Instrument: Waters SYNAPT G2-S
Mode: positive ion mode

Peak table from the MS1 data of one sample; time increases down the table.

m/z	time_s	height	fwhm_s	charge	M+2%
333.096	511	8.6e2	24	-	-
140.992	511	7.8e2	62	-	-
383.183	511	7.4e2	38	-	-
201.164	511	6.4e2	51	-	-
182.961	511	4.4e2	63	-	-
736.455	511	4.3e2	46	-	-
341.207	516	4.4e3	29	-	-
331.189	516	4.3e3	34	-	-
483.178	516	3.2e3	24	1	-
445.222	516	3.0e3	26	1	-
363.154	516	2.9e3	24	1	-
812.437	516	2.7e3	38	1	-
335.218	516	2.7e3	21	-	-
341.172	516	2.1e3	21	-	-
834.385	516	1.5e3	62	-	-
251.128	516	1.5e3	29	-	-
117.960	516	1.3e3	134	-	-
520.187	516	1.1e3	21	-	-
165.991	516	9.8e2	100	-	-
839.371	516	8.8e2	29	-	-
499.150	516	7.9e2	21	-	-
100.511	516	7.7e2	91	-	-
243.885	516	6.0e2	70	-	-
195.066	516	5.7e2	21	-	-
816.383	516	4.4e2	71	-	-
219.174	519	3.2e3	21	-	-
240.099	519	3.1e3	24	-	-
449.264	519	6.4e2	29	-	-
132.056	519	4.9e2	46	-	-
167.987	519	4.6e2	25	-	-
839.385	519	3.9e2	33	-	-
327.231	524	3.3e3	22	-	-
508.383	524	2.8e3	29	-	-
743.459	524	1.9e3	100	2	-
339.289	524	1.7e3	29	-	-
507.268	524	7.8e2	25	-	-
429.242	524	7.1e2	29	-	-
771.419	524	6.9e2	45	-	-
186.076	524	6.7e2	54	-	-
116.974	524	6.2e2	46	-	-
741.951	524	6.0e2	34	-	-
101.958	524	3.2e2	42	-	-
147.117	528	1.8e3	25	-	-
163.148	528	1.6e3	34	-	-
185.114	528	1.1e3	96	-	-
335.197	528	8.4e2	21	-	-
345.205	533	3.8e3	12	-	-
733.954	533	1.1e3	70	-	-
735.956	533	8.8e2	53	-	-
156.043	533	7.9e2	104	-	-
371.162	533	6.8e2	82	-	-
228.233	536	5.1e3	17	-	-
368.424	536	5.0e3	12	-	-
124.965	536	3.0e3	104	-	-
327.249	536	2.1e3	17	-	-
291.229	536	1.8e3	24	-	-
126.961	536	1.4e3	87	-	-
455.347	536	8.3e2	21	-	-
345.239	536	6.4e2	21	-	-
629.546	536	4.8e2	34	-	-
375.250	540	4.7e3	12	-	-
282.279	540	3.3e3	34	-	-
313.213	540	3.2e3	29	-	-
507.327	540	3.1e3	12	-	-
463.300	540	2.8e3	29	-	-
323.197	540	2.4e3	29	-	-
321.240	540	2.1e3	29	-	-
325.213	540	6.1e2	25	-	-
305.245	545	1.7e3	36	-	-
315.228	545	1.2e3	21	-	-
407.276	545	1.0e3	36	-	-
815.373	545	7.7e2	24	-	-
707.487	545	6.7e2	25	-	-
836.540	545	5.8e2	37	-	-
363.250	549	2.2e3	21	-	-
619.435	549	1.4e3	17	-	-
580.423	549	1.2e3	13	-	-
341.305	549	8.6e2	25	-	-
774.538	549	5.3e2	34	-	-
776.555	549	4.4e2	45	-	-
385.291	553	3.2e3	21	-	-
374.302	553	3.0e3	17	-	-
473.343	553	3.0e3	22	-	-
429.317	553	2.4e3	22	-	-
577.369	553	2.3e3	33	-	-
622.469	553	2.1e3	22	1	-
533.343	553	1.6e3	25	-	-
303.230	553	1.1e3	17	-	-
309.166	553	5.9e2	66	-	-
547.357	557	7.5e2	24	-	-
176.119	557	4.5e2	22	-	-
813.545	557	4.3e2	25	-	-
445.168	562	4.8e3	16	-	-
133.064	562	2.4e3	113	-	-
351.251	562	1.8e3	29	-	-
220.112	562	8.2e2	136	-	-
423.269	562	7.3e2	33	-	-
313.211	562	7.3e2	69	-	-
409.290	562	5.3e2	37	-	-
302.079	562	4.9e2	63	-	-
691.491	565	2.4e3	17	-	-
339.251	565	2.2e3	34	-	-
393.143	565	2.2e3	16	-	-
373.233	565	1.9e3	17	-	-
421.232	565	1.4e3	21	-	-
399.249	565	1.2e3	38	-	-
792.586	565	1.1e3	46	1	-
395.241	565	8.6e2	29	-	-
531.386	565	8.0e2	24	-	-
843.503	565	5.3e2	34	-	-
291.156	565	4.6e2	36	-	-
365.104	569	5.1e3	49	1	-
265.252	569	4.4e3	21	-	-
376.318	569	4.3e3	12	-	-
427.245	569	3.6e3	25	-	-
487.359	569	2.7e3	12	-	-
443.218	569	2.2e3	25	-	-
350.253	569	2.1e3	86	-	-
118.087	569	2.0e3	222	-	-
427.302	569	2.0e3	24	-	-
353.209	569	1.6e3	20	-	-
381.079	569	1.5e3	41	-	-
355.187	569	1.5e3	33	-	-
457.289	569	9.4e2	17	-	-
180.100	569	9.3e2	46	-	-
162.113	569	8.8e2	86	-	-
245.098	569	7.2e2	121	-	-
171.120	569	7.2e2	58	-	-
439.220	569	6.0e2	53	-	-
241.177	569	5.3e2	94	-	-
153.067	569	5.3e2	91	-	-
441.318	569	5.2e2	54	-	-
519.361	569	5.1e2	25	-	-
561.361	569	4.9e2	54	-	-
227.125	569	4.5e2	63	-	-
163.149	574	3.7e3	13	-	-
149.133	574	1.6e3	12	-	-
118.066	574	1.3e3	20	-	-
282.222	574	1.2e3	58	-	-
609.359	574	1.1e3	20	-	-
104.071	574	1.0e3	83	-	-
143.082	574	9.7e2	71	-	-
308.207	574	9.0e2	115	-	-
145.104	574	8.5e2	49	-	-
232.810	574	8.4e2	86	-	-
136.022	574	8.3e2	49	-	-
114.092	574	7.2e2	57	-	-
169.987	574	7.1e2	20	-	-
285.203	574	6.4e2	54	-	-
175.149	578	4.0e3	13	-	-
378.277	578	3.5e3	13	-	-
451.302	578	1.8e3	17	-	-
265.144	578	1.8e3	33	-	-
326.377	578	1.0e3	114	-	-
252.972	578	1.0e3	36	-	-
267.133	578	8.7e2	49	-	-
136.088	578	8.3e2	46	-	-
175.133	578	6.9e2	74	-	-
398.240	578	6.8e2	95	-	-
151.097	578	6.3e2	41	-	-
185.960	578	4.5e2	86	-	-
132.078	582	1.5e3	63	-	-
138.055	582	1.1e3	61	-	-
517.350	582	1.1e3	12	-	-
218.155	582	7.4e2	62	-	-
130.087	582	5.8e2	86	-	-
177.102	582	5.2e2	98	-	-
193.131	582	4.7e2	102	-	-
139.098	582	4.5e2	37	-	-
329.208	582	3.5e2	45	-	-
144.102	586	5.0e3	99	-	-
236.167	586	3.4e3	83	-	-
531.366	586	2.9e3	13	-	-
166.084	586	2.6e3	70	-	-
301.075	586	2.4e3	114	-	-
125.083	586	1.9e3	29	-	-
689.489	586	1.8e3	37	-	-
182.058	586	1.5e3	69	-	-
479.330	586	1.1e3	24	-	-
239.088	586	7.4e2	103	-	-
114.067	586	7.4e2	86	-	-
333.152	586	6.7e2	66	-	-
327.227	586	4.8e2	32	-	-
373.220	586	4.3e2	69	-	-
279.093	591	2.6e3	251	1	-
593.343	591	2.4e3	24	-	-
391.281	591	2.3e3	32	-	-
377.208	591	2.1e3	20	-	-
236.998	591	1.3e3	57	-	-
216.837	591	1.2e3	61	-	-
200.863	591	1.1e3	65	-	-
187.126	591	1.1e3	106	-	-
405.173	591	1.0e3	98	-	-
301.162	591	8.3e2	129	-	-
133.077	591	5.8e2	94	-	-
382.316	591	5.1e2	34	-	-
215.125	594	2.9e3	251	-	-
284.293	594	2.2e3	17	-	-
361.146	594	1.6e3	151	-	-
158.118	594	1.2e3	90	-	-
201.075	594	1.1e3	29	-	-
184.889	594	8.1e2	98	-	-
255.118	594	5.3e2	24	-	-
165.102	594	5.0e2	37	-	-
148.113	594	4.9e2	223	-	-
151.123	594	4.7e2	85	-	-
285.131	594	4.7e2	145	-	-
529.365	598	4.5e3	34	-	-
173.079	598	3.9e3	256	-	-
137.071	598	1.4e3	134	-	-
315.176	598	1.1e3	50	-	-
218.989	598	8.1e2	97	-	-
381.109	598	8.0e2	119	-	-
234.963	598	6.4e2	45	-	-
230.247	598	6.0e2	110	-	-
296.936	598	5.0e2	77	-	-
221.163	598	4.8e2	113	-	-
187.094	598	4.3e2	25	-	-
243.120	603	9.7e2	154	-	-
203.015	603	8.3e2	94	-	-
268.849	603	4.4e2	61	-	-
365.105	606	2.0e3	32	-	-
607.355	606	1.1e3	25	-	-
332.331	606	8.8e2	103	-	-
155.155	606	7.0e2	260	-	-
413.265	611	5.0e3	25	1	-
429.238	611	4.2e3	20	1	-
409.271	611	2.6e3	20	-	-
185.115	611	1.8e3	247	-	-
233.078	611	1.2e3	74	-	-
621.373	611	1.2e3	12	-	-
158.964	611	7.8e2	93	-	-
274.169	611	4.6e2	65	-	-
273.094	615	2.0e3	106	-	-
315.177	615	1.0e3	223	-	-
304.300	615	7.0e2	89	-	-
190.912	615	5.7e2	92	-	-
216.126	615	4.5e2	32	-	-
190.134	615	4.3e2	89	-	-
446.885	615	4.3e2	45	-	-
216.137	615	4.3e2	49	-	-
175.035	615	3.8e2	98	-	-
228.231	615	2.9e2	61	-	-
207.110	615	2.5e2	44	-	-
171.149	619	2.6e3	263	1	-
331.208	619	9.3e2	50	-	-
231.121	619	5.8e2	97	-	-
277.104	619	5.3e2	90	-	-
165.139	619	4.1e2	113	-	-
509.198	619	3.9e2	73	-	-
127.087	619	2.8e2	65	-	-
261.131	623	1.4e3	199	-	-
366.141	623	6.0e2	37	-	-
167.118	623	5.9e2	170	-	-
505.165	623	4.6e2	60	-	-
132.987	623	3.5e2	53	-	-
121.077	623	3.5e2	48	-	-
334.098	623	3.2e2	48	-	-
110.060	623	3.2e2	45	-	-
249.146	623	3.0e2	44	-	-
182.191	623	2.8e2	48	-	-
201.073	626	1.2e3	126	-	-
104.108	626	4.9e2	69	-	-
178.134	626	4.7e2	54	-	-
169.986	626	3.8e2	85	-	-
181.111	626	3.7e2	48	-	-
201.934	626	3.1e2	32	-	-
251.047	626	2.6e2	77	-	-
661.462	631	4.4e3	13	-	-
837.566	631	7.9e2	21	-	-
462.860	631	6.0e2	73	-	-
313.160	631	4.6e2	121	-	-
161.107	631	4.5e2	137	-	-
352.102	631	4.4e2	88	-	-
509.323	635	1.4e3	28	-	-
290.075	635	6.3e2	94	-	-
255.121	635	5.1e2	37	-	-
362.924	635	4.2e2	70	-	-
297.142	635	2.7e2	32	-	-
356.192	635	2.6e2	53	-	-
258.279	635	2.2e2	37	-	-
229.068	639	5.4e2	122	-	-
229.104	639	5.2e2	93	-	-
181.095	639	3.8e2	52	-	-
417.116	639	3.8e2	40	-	-
347.132	639	3.6e2	28	-	-
162.127	639	3.6e2	28	-	-
191.118	639	3.5e2	40	-	-
593.220	639	3.0e2	36	-	-
176.116	639	3.0e2	52	-	-
384.844	639	2.7e2	41	-	-
130.159	639	2.2e2	23	-	-
271.151	643	9.8e2	119	-	-
382.315	643	4.2e2	161	-	-
282.218	643	4.0e2	40	-	-
437.206	643	3.7e2	40	-	-
449.197	643	3.7e2	15	-	-
202.134	643	3.4e2	56	-	-
546.819	643	3.0e2	36	-	-
312.259	643	2.4e2	28	-	-
243.085	643	2.3e2	52	-	-
786.538	648	2.9e3	12	1	-
764.552	648	2.7e3	12	-	-
802.509	648	2.7e3	12	1	-
485.299	648	1.1e3	20	-	-
289.126	648	8.8e2	78	-	-
193.134	648	6.7e2	40	-	-
469.327	648	6.5e2	20	-	-
139.123	648	6.5e2	239	-	-
836.556	648	6.0e2	25	-	-
394.876	648	5.9e2	32	-	-
201.112	648	5.5e2	97	-	-
165.102	648	5.1e2	49	-	-
283.224	648	3.9e2	48	-	-
669.450	651	8.9e2	28	-	-
305.156	651	5.3e2	53	-	-
234.149	651	4.8e2	45	-	-
203.129	651	4.2e2	73	-	-
549.189	651	3.8e2	72	-	-
255.120	651	3.4e2	93	-	-
273.129	651	3.1e2	68	-	-
128.108	651	1.8e2	32	-	-
350.265	655	4.6e2	41	-	-
259.079	655	3.6e2	36	-	-
155.118	655	2.6e2	41	-	-
782.568	659	2.7e3	13	-	-
537.353	659	2.0e3	20	-	-
285.205	659	4.4e2	69	-	-
248.871	659	4.4e2	93	-	-
184.112	659	3.8e2	52	-	-
465.175	659	3.7e2	28	-	-
192.175	659	3.0e2	56	-	-
402.360	659	2.9e2	48	-	-
268.945	659	2.5e2	33	-	-
778.569	663	1.5e3	12	1	-
804.549	663	1.5e3	16	-	-
816.527	663	8.3e2	20	-	-
801.554	663	5.0e2	16	-	-
187.096	663	4.7e2	100	-	-
530.846	663	2.6e2	21	-	-
126.110	663	2.4e2	28	-	-
150.128	668	6.4e2	156	-	-
190.097	668	5.0e2	56	-	-
124.924	668	4.4e2	33	-	-
266.172	668	4.3e2	65	-	-
150.978	668	2.8e2	45	-	-
141.103	668	2.7e2	68	-	-
221.075	668	2.5e2	61	-	-
140.082	668	2.3e2	36	-	-
123.100	668	2.3e2	32	-	-
258.899	671	1.5e3	81	-	-
242.925	671	1.4e3	89	-	-
137.108	671	1.3e3	231	-	-
274.873	671	8.7e2	77	-	-
271.153	671	8.0e2	20	-	-
174.084	671	7.7e2	60	-	-
262.113	671	3.7e2	104	-	-
181.116	671	3.5e2	33	-	-
838.568	676	2.5e3	20	-	-
216.125	676	3.4e2	52	-	-
312.910	676	3.0e2	23	-	-
104.108	676	2.3e2	52	-	-
817.581	679	2.5e3	15	-	-
349.180	679	4.4e2	53	-	-
393.294	679	4.3e2	138	-	-
126.091	679	3.6e2	121	-	-
192.138	679	3.6e2	76	-	-
461.141	679	3.2e2	101	-	-
207.097	679	3.2e2	33	-	-
130.087	679	3.0e2	121	-	-
126.066	679	2.9e2	65	-	-
841.587	683	3.2e3	15	-	-
772.471	683	1.5e3	12	-	-
171.120	683	4.5e2	52	-	-
488.269	683	4.1e2	43	-	-
201.115	683	3.6e2	23	-	-
257.100	683	3.0e2	76	-	-
191.116	683	2.9e2	56	-	-
181.113	688	7.5e2	65	-	-
719.529	688	6.6e2	25	-	-
719.516	688	5.4e2	73	-	-
164.083	688	3.3e2	40	-	-
231.135	688	3.0e2	69	-	-
132.080	691	6.7e2	53	-	-
140.070	691	5.1e2	72	-	-
174.080	691	4.2e2	43	-	-
307.186	691	3.0e2	56	-	-
145.986	691	2.1e2	52	-	-
789.621	691	2.0e2	52	-	-
245.100	696	1.2e3	243	-	-
758.562	696	8.0e2	16	-	-
201.109	696	5.7e2	56	-	-
204.125	696	4.0e2	61	-	-
774.533	696	3.4e2	28	-	-
261.073	696	2.9e2	28	-	-
257.138	699	8.6e2	36	-	-
796.516	699	7.3e2	25	-	-
277.108	699	4.8e2	36	-	-
237.169	699	4.1e2	68	-	-
304.299	699	4.1e2	121	-	-
